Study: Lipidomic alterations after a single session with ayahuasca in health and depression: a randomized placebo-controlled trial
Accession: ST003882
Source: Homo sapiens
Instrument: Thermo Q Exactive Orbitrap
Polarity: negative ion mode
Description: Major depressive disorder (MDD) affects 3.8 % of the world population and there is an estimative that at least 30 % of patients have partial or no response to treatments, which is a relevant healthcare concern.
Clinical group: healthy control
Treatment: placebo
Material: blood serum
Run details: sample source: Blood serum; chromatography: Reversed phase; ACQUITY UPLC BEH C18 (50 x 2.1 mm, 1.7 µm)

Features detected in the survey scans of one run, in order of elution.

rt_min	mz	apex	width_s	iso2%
0.07	312.8899	7.9e4	12	-
0.08	289.1291	1.1e5	11	-
0.08	269.1396	7.5e4	4	-
0.09	299.9562	9.4e4	4	-
0.09	456.9086	9.3e4	4	-
0.09	629.7452	7.4e4	7	-
0.09	301.1655	7.3e4	9	-
0.12	510.8469	7.8e4	5	-
0.13	297.2799	1.1e5	9	-
0.14	330.8417	1.4e5	8	-
0.14	579.5350	1.4e5	4	-
0.14	194.9277	1.2e5	11	-
0.14	271.2277	9.2e4	4	-
0.14	564.9941	9.0e4	15	-
0.14	146.8667	7.5e4	4	-
0.15	485.1336	3.9e5	13	-
0.15	261.0616	8.7e4	13	-
0.15	339.2903	8.1e4	4	-
0.15	317.1236	7.6e4	4	-
0.15	233.1030	7.5e4	8	-
0.17	340.9304	4.6e5	5	-
0.17	499.1494	4.6e5	14	-
0.17	418.9078	3.1e5	4	-
0.17	174.9374	2.6e5	5	-
0.17	504.8567	1.5e5	4	-
0.17	272.9220	9.5e4	7	-
0.17	271.9250	9.3e4	9	-
0.17	325.3111	9.3e4	4	-
0.17	564.1129	8.9e4	4	-
0.17	253.9142	8.4e4	6	-
0.18	216.9093	2.5e5	6	-
0.18	191.0196	2.2e5	8	-
0.18	262.9530	1.7e5	6	-
0.18	312.7310	1.0e5	12	-
0.18	235.0457	9.0e4	9	-
0.18	249.0615	8.4e4	6	-
0.18	339.3266	7.7e4	6	-
0.18	122.0329	7.7e4	10	-
0.19	163.0248	2.6e5	6	-
0.19	125.8999	2.5e5	9	-
0.19	212.8347	1.9e5	16	-
0.19	147.9465	1.3e5	23	-
0.19	472.8075	8.0e4	6	-
0.19	401.2176	7.6e4	19	-
0.20	214.8327	2.0e5	13	-
0.20	412.8405	1.2e5	11	-
0.20	143.0349	1.0e5	9	-
0.20	327.2539	7.6e4	7	-
0.20	203.8689	7.3e4	5	-
0.21	431.2284	1.2e5	21	-
0.21	375.1658	1.1e5	22	-
0.21	250.9351	8.6e4	20	-
0.21	275.0776	7.9e4	8	-
0.22	136.8916	2.5e5	9	-
0.22	210.9210	1.2e5	11	-
0.22	331.1762	8.6e4	16	-
0.25	208.9242	2.6e5	12	-
0.26	214.9138	1.0e5	10	-
0.26	311.2955	8.2e4	11	-
0.26	370.9229	7.4e4	4	-
0.27	223.7982	1.7e5	14	-
0.27	240.0589	1.0e5	14	-
0.27	303.1448	1.0e5	18	-
0.27	216.0085	9.6e4	8	-
0.27	690.7093	8.9e4	7	-
0.27	209.0138	8.9e4	10	-
0.27	259.1550	8.5e4	12	-
0.28	125.9000	3.1e5	18	-
0.28	192.9112	1.4e5	16	-
0.28	334.8635	1.1e5	13	-
0.28	199.0610	7.5e4	6	-
0.30	273.8832	1.7e5	13	-
0.30	431.9910	1.1e5	13	-
0.30	117.9287	9.0e4	16	-
0.30	523.8400	9.0e4	4	-
0.30	470.8282	7.5e4	7	-
0.31	329.9584	1.7e5	22	-
0.31	286.8986	1.5e5	9	-
0.31	225.7957	1.1e5	22	-
0.31	345.1553	9.6e4	40	-
0.31	294.1790	8.5e4	6	-
0.32	195.9058	3.8e5	16	-
0.32	171.0199	9.3e4	9	-
0.32	388.8792	9.1e4	16	-
0.33	114.9363	1.3e5	22	-
0.33	283.1914	8.4e4	10	-
0.35	510.8098	2.9e5	19	-
0.35	598.8205	1.5e5	17	-
0.35	504.8305	1.3e5	14	-
0.35	379.0546	9.9e4	20	-
0.35	600.8182	9.2e4	12	-
0.35	364.8768	8.4e4	9	-
0.35	329.1605	7.8e4	4	-
0.35	454.9809	7.7e4	7	-
0.35	467.2864	7.5e4	27	-
0.36	358.9516	2.7e5	23	-
0.36	445.8626	2.5e5	17	-
0.36	502.8334	2.2e5	13	-
0.36	408.9330	1.7e5	20	-
0.36	360.9484	1.6e5	19	-
0.36	159.1025	1.1e5	25	-
0.36	316.8859	8.9e4	15	-
0.36	229.1080	8.6e4	21	-
0.37	520.8436	4.8e5	18	74
0.37	335.8959	4.4e5	22	-
0.37	426.8526	3.5e5	22	-
0.37	350.8605	1.9e5	20	-
0.37	353.8567	1.1e5	20	-
0.37	175.9542	8.5e4	6	-
0.38	573.8048	9.5e4	28	-
0.38	145.0870	7.7e4	20	-
0.39	490.8512	3.0e5	18	-
0.39	435.8607	1.4e5	31	-
0.39	287.0444	1.2e5	12	-
0.39	350.8499	9.0e4	29	-
0.39	136.0166	7.4e4	5	-
0.40	350.8724	1.3e5	20	-
0.40	373.1866	8.8e4	8	-
0.42	415.8706	1.1e5	15	-
0.42	632.7712	1.1e5	23	-
0.42	470.8279	1.0e5	20	-
0.43	236.9530	3.7e5	20	-
0.43	432.8320	2.4e5	26	-
0.43	172.9655	1.1e5	12	-
0.43	376.8916	1.1e5	25	-
0.43	766.6895	1.1e5	21	-
0.43	275.9712	1.1e5	34	-
0.43	436.8583	1.1e5	24	-
0.43	521.2363	7.7e4	5	-
0.44	330.9557	4.3e5	25	-
0.44	628.7461	3.3e5	24	-
0.44	237.9503	2.8e5	18	-
0.44	572.8051	2.2e5	25	-
0.44	512.8382	1.8e5	25	-
0.44	568.8282	1.2e5	15	-
0.44	172.9501	1.1e5	22	-
0.44	178.0953	1.0e5	28	-
0.44	580.8102	8.5e4	9	-
0.45	406.9361	3.9e5	19	-
0.45	470.8849	2.3e5	17	-
0.45	471.8822	1.9e5	13	-
0.45	492.8484	1.8e5	13	-
0.45	450.8433	1.7e5	22	-
0.45	394.8631	1.3e5	15	-
0.45	689.7122	9.9e4	17	-
0.45	125.9947	9.0e4	7	-
0.45	491.8508	8.7e4	14	-
0.45	768.6880	8.6e4	10	-
0.45	472.8412	7.7e4	12	-
0.47	547.8627	2.6e5	13	-
0.47	376.9439	2.0e5	14	-
0.47	610.7896	1.3e5	9	-
0.47	378.9404	1.1e5	15	-
0.47	550.8597	1.0e5	18	-
0.47	271.2280	9.3e4	11	-
0.47	298.9659	9.0e4	27	-
0.47	241.1809	8.3e4	35	-
0.47	353.9488	8.0e4	8	-
0.48	550.7689	4.0e5	23	-
0.48	412.8244	2.8e5	22	-
0.48	629.7456	1.7e5	17	-
0.48	467.3118	1.0e5	12	-
0.48	357.0073	8.4e4	4	-
0.48	808.6458	7.9e4	9	-
0.48	331.1761	7.7e4	6	-
0.48	159.0298	7.5e4	7	-
0.49	296.9199	1.3e5	14	-
0.49	276.9685	1.2e5	27	-
0.49	489.2475	9.9e4	20	-
0.49	192.9586	8.1e4	6	-
0.50	529.8521	1.1e5	13	-
0.51	451.8749	2.5e5	13	-
0.51	688.7128	1.5e5	18	-
0.51	549.8608	9.0e4	7	-
0.51	303.1449	8.6e4	6	-
0.53	690.7113	8.9e4	4	-
0.53	370.9229	8.8e4	20	-
0.54	125.8999	1.7e5	15	-
0.54	190.8945	1.6e5	23	-
0.54	230.9347	1.5e5	12	-
0.55	375.8937	2.5e5	23	-
0.55	218.9632	1.0e5	32	-
0.55	547.2606	7.8e4	11	-
0.56	188.8975	2.9e5	17	-
0.56	433.9550	2.0e5	15	-
0.56	458.0099	1.4e5	16	-
0.56	625.8398	1.0e5	10	-
0.56	199.0526	7.5e4	16	-
0.59	452.8731	1.3e5	25	-
0.59	357.9744	9.7e4	18	-
0.59	453.8721	8.7e4	13	-
0.59	530.0490	7.5e4	9	-
0.59	116.9345	7.5e4	10	-
0.59	392.8510	7.3e4	12	-
0.60	307.9930	3.8e5	18	-
0.60	385.9704	2.7e5	14	-
0.60	141.0110	1.3e5	9	-
0.60	314.8733	8.5e4	18	-
0.60	116.0798	7.8e4	26	-
0.61	278.0006	4.4e5	18	-
0.61	470.2801	9.5e4	11	-
0.63	469.2838	4.7e5	10	-
0.63	494.8278	1.5e5	28	-
0.63	141.0113	1.5e5	5	-
0.63	356.9768	1.4e5	18	-
0.65	405.2859	9.3e4	18	-
0.66	175.9540	8.1e4	5	-
0.67	130.9921	3.4e5	12	-
0.67	617.7367	2.9e5	4	-
0.67	546.2589	2.8e5	12	-
0.67	696.7716	2.4e5	5	-
0.67	158.9754	2.1e5	35	-
0.67	224.0619	1.9e5	5	-
0.67	125.9000	1.8e5	13	-
0.67	452.0718	1.5e5	9	-
0.67	523.7253	1.0e5	5	-
0.67	381.0090	9.6e4	8	-
0.67	534.8204	9.4e4	17	-
0.68	474.8537	1.4e5	18	-
0.68	595.7521	7.6e4	4	-
0.70	209.9689	4.4e5	11	-
0.70	316.9253	1.1e5	23	-
0.70	332.8839	1.1e5	18	-
0.70	141.0626	8.3e4	7	-
0.71	414.8867	2.7e5	9	-
0.71	336.9641	1.7e5	7	-
0.71	148.9700	1.4e5	8	-
0.71	255.9603	9.9e4	14	-
0.71	143.9913	7.4e4	7	-
0.72	396.9305	2.1e5	10	-
0.72	336.9096	1.5e5	9	-
0.72	276.9429	1.0e5	8	-
0.73	444.8634	4.3e5	2	-
0.73	269.9010	2.5e5	3	-
0.73	140.9128	2.1e5	19	-
0.73	430.9907	2.0e5	7	-
0.74	195.9997	4.2e5	3	-
0.74	285.2070	1.3e5	4	-
0.74	299.1863	7.3e4	9	-
0.76	256.9193	4.8e5	6	-
0.76	135.8947	4.0e5	4	-
0.76	181.0003	3.8e5	4	-
0.76	165.0053	3.6e5	6	-
0.76	140.9864	3.4e5	5	-
0.76	425.0532	3.2e5	6	53
0.76	292.8179	3.2e5	4	-
0.76	188.9862	2.8e5	4	-
0.76	197.0819	2.0e5	4	-
0.76	260.8732	2.0e5	6	-
0.76	251.9805	1.9e5	6	-
0.76	197.8079	1.7e5	3	-
0.76	230.9967	1.5e5	3	-
0.76	410.7316	1.3e5	4	-
0.76	219.0510	1.1e5	3	-
0.76	231.1235	1.1e5	5	-
0.76	133.9917	1.1e5	4	-
0.76	341.1603	1.0e5	9	-
0.76	285.1345	9.9e4	9	-
0.76	387.1659	9.8e4	7	-
0.76	199.0110	8.6e4	4	-
0.76	275.1138	8.2e4	5	-
0.76	412.9802	7.6e4	4	-
0.76	387.2022	7.5e4	25	-
0.77	169.8338	4.2e5	5	-
0.77	245.1028	4.2e5	5	-
0.77	132.9543	4.2e5	4	-
0.77	152.8837	4.1e5	4	-
0.77	192.9585	4.1e5	6	-
0.77	236.8562	4.0e5	5	-
0.77	156.9157	4.0e5	4	-
0.77	136.8631	3.5e5	5	-
0.77	243.0872	3.4e5	4	-
0.77	141.0110	3.1e5	13	-
0.77	266.8038	3.0e5	5	-
0.77	437.1448	3.0e5	3	-
0.77	212.0022	3.0e5	4	-
0.77	189.0405	3.0e5	4	-
0.77	129.0193	2.9e5	6	-
0.77	216.9092	2.7e5	4	-
0.77	294.8148	2.7e5	4	-
0.77	171.8315	2.7e5	5	-
0.77	191.0197	2.6e5	3	-
0.77	202.9970	2.6e5	5	-
0.77	352.7736	2.5e5	5	-
0.77	147.0298	2.4e5	6	-
0.77	281.9734	2.4e5	6	-
0.77	161.0455	2.3e5	5	-
0.77	239.0920	2.2e5	5	-
0.77	257.1031	2.1e5	4	-
0.77	212.8773	2.1e5	3	-
0.77	174.0408	2.0e5	3	-
0.77	318.8316	2.0e5	4	-
0.77	385.1503	2.0e5	4	-
0.77	115.0037	1.9e5	4	-
0.77	203.0562	1.9e5	5	-
0.77	567.2080	1.7e5	3	-
0.77	191.0560	1.7e5	5	-
0.77	229.0713	1.5e5	3	-
0.77	203.0925	1.5e5	7	-
0.77	217.0716	1.5e5	4	-
0.77	243.1236	1.4e5	6	-
0.77	259.0823	1.4e5	4	-
0.77	219.0873	1.4e5	4	-
0.77	214.8743	1.3e5	3	-
0.77	141.0030	1.3e5	6	-
0.77	170.9110	1.2e5	4	-
0.77	443.2425	1.2e5	6	-
0.77	357.0072	1.2e5	4	-
0.77	323.0210	1.2e5	7	-
0.77	229.1443	1.2e5	7	-
0.77	168.9142	1.2e5	3	-
0.77	183.0159	1.1e5	4	-
0.77	160.8420	1.1e5	3	-
0.77	162.8390	1.0e5	3	-
0.77	455.1379	9.2e4	4	-
0.77	329.1520	8.8e4	4	-
0.77	215.0561	8.8e4	7	-
0.77	233.1030	8.7e4	4	-
0.77	269.1396	8.4e4	4	-
0.77	171.0200	8.4e4	33	-
0.77	301.1655	8.2e4	17	-
0.77	330.9187	8.1e4	3	-
0.77	365.1368	7.7e4	5	-
0.77	283.1914	7.7e4	24	-
0.77	327.2539	7.4e4	17	-
0.78	150.8866	4.5e5	4	-
0.78	131.0350	4.1e5	4	-
0.78	215.0923	3.8e5	5	-
0.78	165.0193	3.8e5	5	-
0.78	167.8366	3.8e5	5	-
0.78	270.7980	3.8e5	4	-
0.78	245.0487	3.6e5	5	-
0.78	241.1192	3.6e5	4	-
0.78	231.0871	2.5e5	5	-
0.78	263.1038	2.3e5	4	-
0.78	259.1186	2.0e5	4	-
0.78	229.1080	1.8e5	6	-
0.78	273.0981	1.7e5	4	-
0.78	350.7764	1.6e5	4	-
0.78	331.1398	1.6e5	4	-
0.78	470.6872	1.5e5	4	-
0.78	181.0365	1.5e5	3	-
0.78	273.1342	1.5e5	8	-
0.78	528.6455	1.5e5	4	-
0.78	245.0666	1.3e5	6	-
0.78	159.0297	1.3e5	4	-
0.78	376.7903	1.3e5	3	-
0.78	189.0768	1.3e5	4	-
0.78	412.7291	1.3e5	4	-
0.78	235.0609	1.2e5	3	-
0.78	313.1651	1.2e5	8	-
0.78	175.0247	1.2e5	4	-
0.78	259.0281	1.2e5	3	-
0.78	296.8117	1.1e5	3	-
0.78	436.7457	1.1e5	3	-
0.78	241.0717	1.1e5	4	-
0.78	287.1137	1.1e5	7	-
0.78	259.1550	1.0e5	12	-
0.78	586.6044	9.8e4	4	-
0.78	313.1295	9.6e4	10	-
0.78	247.0821	8.6e4	6	-
0.78	185.0441	7.6e4	7	-
0.79	178.0508	4.2e5	4	-
0.79	176.9006	3.3e5	6	-
0.79	367.1584	3.1e5	4	-
0.79	182.0319	3.1e5	5	-
0.79	445.2077	2.5e5	4	-
0.79	326.7594	2.1e5	4	-
0.79	351.1214	2.1e5	4	-
0.79	201.0767	1.8e5	6	-
0.79	175.0610	1.8e5	4	-
0.79	258.9163	1.7e5	5	-
0.79	328.7566	1.7e5	4	-
0.79	468.6906	1.7e5	4	-
0.79	227.0925	1.6e5	7	-
0.79	195.0522	1.4e5	4	-
0.79	178.8975	1.3e5	4	-
0.79	137.8918	1.3e5	4	-
0.79	324.7622	1.2e5	4	-
0.79	177.0403	1.2e5	4	-
0.79	289.1294	1.2e5	7	-
0.79	257.1761	1.1e5	6	-
0.79	315.1809	1.1e5	6	-
0.79	169.0506	7.3e4	6	-
0.80	315.1449	3.6e5	5	-
0.80	178.9631	3.4e5	8	-
0.80	171.0662	3.2e5	4	-
0.80	267.1237	2.9e5	4	-
0.80	181.0506	1.7e5	4	-
0.80	198.9754	1.4e5	5	-
0.80	301.1291	1.2e5	15	-
0.80	373.1866	1.1e5	45	-
0.80	258.9037	8.7e4	3	-
0.80	261.1344	8.3e4	13	-
0.82	330.9556	4.3e5	3	-
0.82	424.8561	4.2e5	2	-
0.82	185.0818	3.8e5	7	-
0.82	311.9016	3.8e5	5	-
0.82	373.8975	3.7e5	2	-
0.82	469.8854	3.7e5	2	-
